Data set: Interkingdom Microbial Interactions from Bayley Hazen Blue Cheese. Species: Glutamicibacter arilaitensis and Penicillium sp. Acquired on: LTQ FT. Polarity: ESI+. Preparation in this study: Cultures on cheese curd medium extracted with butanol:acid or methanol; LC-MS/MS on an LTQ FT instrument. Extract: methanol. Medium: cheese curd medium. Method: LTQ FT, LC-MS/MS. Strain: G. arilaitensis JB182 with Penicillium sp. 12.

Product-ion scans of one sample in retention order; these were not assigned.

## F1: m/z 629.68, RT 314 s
482.230:39% 499.974:22% 522.512:31% 531.320:100% 532.393:36% 579.718:56% 580.642:54% 611.303:53% 612.356:39% 620.044:53%

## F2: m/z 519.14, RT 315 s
387.174:33% 390.266:14% 401.118:17% 419.253:38% 470.144:14% 475.354:15% 500.327:36% 501.332:100% 502.337:45% 510.321:16%

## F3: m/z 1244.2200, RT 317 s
820.070:15% 876.629:18% 877.603:22% 988.167:29% 989.086:19% 999.050:15% 1162.397:17% 1199.188:20% 1204.902:100% 1205.823:19%

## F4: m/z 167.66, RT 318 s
95.000:64% 95.906:3% 119.995:17% 120.961:100% 122.105:3% 123.026:28% 138.988:4% 140.002:3% 148.972:29% 149.928:7%

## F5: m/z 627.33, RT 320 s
479.279:36% 521.285:90% 569.763:54% 577.411:49% 578.536:67% 604.303:48% 608.259:70% 609.249:100% 617.511:63% 618.141:39%

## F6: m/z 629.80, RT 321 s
384.275:42% 482.277:57% 531.298:100% 532.229:43% 565.406:28% 579.961:44% 611.221:100% 612.227:76% 620.164:54% 620.951:52%

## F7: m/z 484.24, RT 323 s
222.172:6% 227.236:28% 240.119:31% 244.133:5% 351.208:38% 355.115:5% 369.220:100% 440.353:6% 453.741:5% 466.247:14%

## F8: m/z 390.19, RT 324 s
193.139:56% 243.079:47% 244.164:10% 259.248:10% 261.183:100% 322.184:87% 334.213:31% 341.213:9% 372.282:32% 373.176:18%

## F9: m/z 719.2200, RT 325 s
276.142:13% 346.218:15% 474.216:44% 572.134:20% 603.295:12% 621.296:100% 670.168:28% 684.316:10% 701.398:26% 702.396:10%

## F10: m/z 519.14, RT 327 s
372.035:21% 373.183:19% 387.092:30% 419.316:24% 470.030:22% 483.197:19% 500.606:33% 501.226:100% 502.168:55% 509.954:24%

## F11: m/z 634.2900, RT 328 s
260.146:15% 374.188:13% 451.139:14% 469.142:86% 487.024:100% 488.151:16% 597.280:15% 615.195:83% 616.305:32% 617.396:15%

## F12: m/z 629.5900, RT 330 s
384.249:27% 482.129:54% 531.190:100% 532.315:21% 579.875:50% 580.864:29% 611.172:37% 612.330:25% 613.301:17% 619.885:25%

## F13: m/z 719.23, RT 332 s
474.264:59% 572.237:12% 603.137:17% 621.331:100% 669.674:17% 670.384:21% 684.250:12% 700.690:12% 701.439:19% 702.499:13%

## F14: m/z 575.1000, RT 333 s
462.394:41% 476.368:28% 477.392:65% 525.411:100% 526.366:47% 530.441:35% 556.245:73% 557.229:67% 558.290:49% 566.222:40%

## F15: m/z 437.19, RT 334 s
303.147:100% 319.390:12% 327.728:20% 392.301:57% 393.367:10% 401.387:19% 414.729:22% 419.239:23% 420.342:15% 427.966:37%

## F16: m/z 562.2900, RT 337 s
263.130:100% 373.203:23% 479.895:22% 504.357:18% 512.533:47% 536.415:18% 539.946:20% 543.317:25% 544.244:42% 553.213:89%

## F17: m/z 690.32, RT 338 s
445.176:38% 544.276:32% 559.264:23% 623.944:23% 641.252:27% 655.393:41% 668.382:26% 672.418:100% 673.377:69% 681.394:73%

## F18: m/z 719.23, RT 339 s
346.205:16% 474.220:44% 572.103:15% 621.270:100% 669.698:13% 670.567:21% 684.260:15% 697.368:13% 701.289:15% 702.161:9%

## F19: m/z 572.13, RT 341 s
230.125:100% 440.396:85% 473.263:40% 522.214:98% 523.045:69% 553.191:21% 554.298:64% 555.273:20% 562.452:47% 563.336:33%

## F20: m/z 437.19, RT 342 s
303.163:100% 327.702:28% 349.019:14% 378.215:11% 387.692:19% 392.336:54% 393.317:10% 407.001:15% 419.299:15% 427.958:19%

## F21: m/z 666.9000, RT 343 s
537.429:61% 569.344:43% 608.120:55% 609.979:42% 616.955:100% 617.992:65% 635.302:53% 649.172:84% 656.885:71% 658.093:54%

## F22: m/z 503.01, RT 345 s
222.129:36% 240.132:54% 245.028:46% 351.142:46% 352.320:22% 355.249:29% 369.235:72% 453.323:77% 484.278:100% 485.277:72%

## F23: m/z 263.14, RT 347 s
115.949:96% 119.939:21% 134.056:15% 165.912:8% 199.100:5% 217.074:10% 227.027:17% 228.039:8% 244.995:100% 246.140:16%

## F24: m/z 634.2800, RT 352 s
243.149:11% 260.213:16% 451.183:13% 469.136:76% 470.155:15% 487.062:100% 488.187:14% 597.190:14% 615.232:78% 616.219:26%

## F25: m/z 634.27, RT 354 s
260.084:20% 374.195:12% 451.120:16% 469.190:68% 470.180:15% 487.107:100% 488.234:17% 597.182:13% 615.222:73% 616.264:28%

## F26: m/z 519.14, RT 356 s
372.292:26% 387.202:34% 390.263:36% 419.249:42% 460.960:21% 469.517:24% 500.259:34% 501.236:100% 502.290:49% 509.608:38%

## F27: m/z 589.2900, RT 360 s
263.136:49% 326.276:53% 392.196:12% 474.230:100% 533.442:25% 539.612:13% 540.421:15% 570.290:15% 571.267:24% 572.303:16%

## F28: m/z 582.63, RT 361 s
263.151:95% 486.091:32% 525.413:50% 526.240:70% 527.442:41% 533.053:93% 538.692:36% 560.069:30% 565.242:100% 572.994:100%

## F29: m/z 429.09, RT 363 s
299.163:11% 318.990:8% 331.126:8% 340.944:100% 371.918:7% 380.071:7% 410.345:42% 411.312:36% 412.260:8% 419.747:12%

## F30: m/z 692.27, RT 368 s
563.314:8% 571.394:13% 594.258:24% 600.916:9% 628.137:10% 634.673:33% 635.569:9% 643.291:100% 643.918:70% 675.288:19%

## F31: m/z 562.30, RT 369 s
263.173:100% 430.930:41% 447.872:25% 472.015:23% 479.814:26% 512.471:73% 525.917:24% 544.257:35% 552.569:39% 553.349:89%

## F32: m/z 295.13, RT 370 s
119.951:12% 136.020:3% 165.995:100% 206.976:48% 209.075:5% 225.007:24% 231.118:2% 277.020:10% 278.068:7% 286.340:4%

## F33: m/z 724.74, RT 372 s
582.678:100% 583.714:54% 626.039:65% 646.715:62% 647.377:60% 667.547:55% 680.378:69% 681.375:84% 692.637:65% 706.413:72%

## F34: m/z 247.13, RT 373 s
117.956:100% 148.061:15% 175.178:8% 186.992:12% 201.118:22% 211.038:7% 219.279:7% 229.025:53% 230.130:37% 240.840:7%

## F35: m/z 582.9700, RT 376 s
263.149:91% 385.789:43% 455.345:46% 526.182:45% 527.486:41% 528.283:35% 533.325:55% 564.235:32% 565.358:100% 573.970:45%

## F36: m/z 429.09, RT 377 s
296.078:7% 299.134:18% 329.398:7% 341.107:100% 358.751:25% 371.244:10% 385.254:12% 410.275:41% 411.370:25% 419.857:8%

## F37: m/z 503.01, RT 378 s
240.170:58% 281.195:34% 351.185:57% 355.114:35% 369.201:73% 453.396:100% 484.254:68% 485.197:70% 486.279:32% 493.558:36%

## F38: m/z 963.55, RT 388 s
864.377:100% 865.434:44% 897.672:14% 913.189:26% 914.313:15% 919.320:17% 933.974:30% 945.405:29% 946.623:15% 950.759:18%

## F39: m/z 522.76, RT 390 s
283.133:16% 332.132:19% 391.120:24% 407.174:10% 408.130:9% 409.116:17% 478.362:14% 505.473:16% 506.283:100% 513.435:43%

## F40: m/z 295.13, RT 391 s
119.959:13% 135.967:4% 166.080:100% 206.965:46% 209.100:6% 225.011:23% 249.042:2% 277.134:9% 278.092:9%

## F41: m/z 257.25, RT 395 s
89.033:52% 102.994:65% 117.035:40% 149.096:30% 159.033:36% 173.212:49% 187.132:46% 210.927:30% 239.093:100% 240.178:34%

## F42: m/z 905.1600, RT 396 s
773.249:14% 806.244:100% 807.224:25% 828.584:43% 855.694:47% 856.398:16% 861.139:22% 869.531:18% 886.409:29% 887.498:28%

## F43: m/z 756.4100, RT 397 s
494.270:52% 526.319:29% 628.235:30% 658.383:77% 706.976:100% 707.859:36% 712.450:47% 724.316:32% 738.437:31% 739.327:44%

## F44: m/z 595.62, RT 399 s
537.047:39% 537.801:50% 545.936:94% 546.797:100% 551.410:45% 552.439:40% 563.421:47% 577.196:71% 578.237:79% 586.729:38%

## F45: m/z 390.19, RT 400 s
193.095:43% 243.101:44% 259.174:13% 261.181:100% 322.238:94% 333.746:18% 334.353:42% 372.251:38% 373.134:18% 381.730:18%

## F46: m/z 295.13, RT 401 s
120.045:12% 129.020:2% 135.925:4% 166.006:100% 207.045:48% 208.879:6% 225.021:25% 277.063:9% 278.169:7% 286.202:3%

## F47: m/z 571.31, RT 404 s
230.045:100% 439.709:91% 440.351:52% 457.443:24% 521.643:32% 522.356:87% 553.235:40% 554.203:36% 561.859:87% 562.852:34%

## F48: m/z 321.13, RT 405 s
104.973:34% 187.092:51% 192.056:49% 193.091:34% 271.284:27% 275.084:70% 277.070:51% 303.224:100% 311.948:67% 312.777:67%

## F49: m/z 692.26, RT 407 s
571.193:7% 594.328:19% 600.896:7% 634.914:15% 643.238:100% 643.948:19% 670.185:6% 674.118:11% 675.262:10% 683.321:9%

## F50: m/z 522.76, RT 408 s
283.128:12% 332.176:28% 391.125:21% 406.987:13% 409.171:11% 478.270:15% 505.154:13% 506.285:100% 513.145:18% 513.967:22%

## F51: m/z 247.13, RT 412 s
116.011:8% 118.053:100% 130.041:9% 148.108:16% 175.120:7% 187.059:8% 201.124:26% 211.047:9% 229.064:54% 230.033:34%

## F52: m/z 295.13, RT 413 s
119.975:12% 136.036:4% 166.029:100% 206.993:36% 208.959:4% 224.978:19% 249.150:2% 277.107:8% 278.119:7% 285.898:2%

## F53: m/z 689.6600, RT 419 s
351.341:27% 540.387:30% 590.136:33% 591.187:39% 640.311:36% 645.366:31% 667.086:38% 671.318:100% 672.348:28% 681.142:24%

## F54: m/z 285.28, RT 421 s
156.090:27% 187.064:15% 201.191:13% 215.170:11% 229.239:11% 239.159:19% 249.172:14% 267.079:100% 268.225:18% 269.011:96%

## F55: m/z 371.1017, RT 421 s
177.070:22% 240.215:49% 268.329:30% 283.061:27% 335.335:100% 353.254:48% 354.164:61% 355.073:38% 356.115:39% 362.983:32%

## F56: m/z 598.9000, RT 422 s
483.166:36% 500.338:32% 501.297:100% 541.287:30% 555.198:36% 567.428:36% 580.137:55% 581.274:96% 582.311:90% 589.644:65%

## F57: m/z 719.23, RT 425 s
276.100:13% 346.316:16% 474.245:72% 572.115:16% 603.317:13% 621.220:100% 669.963:32% 684.267:14% 701.179:32% 702.391:17%

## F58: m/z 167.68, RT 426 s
94.916:75% 95.992:4% 119.985:12% 121.051:100% 122.997:29% 124.090:4% 125.100:3% 139.086:5% 148.969:27% 150.015:11%

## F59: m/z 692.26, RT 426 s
571.546:6% 594.405:9% 600.869:6% 634.645:19% 635.379:8% 643.402:100% 648.401:9% 674.274:11% 675.394:6% 683.659:5%

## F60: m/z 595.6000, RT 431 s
405.080:41% 537.579:85% 545.969:100% 546.979:97% 551.322:54% 552.385:81% 563.276:46% 577.370:59% 578.102:88% 585.876:50%
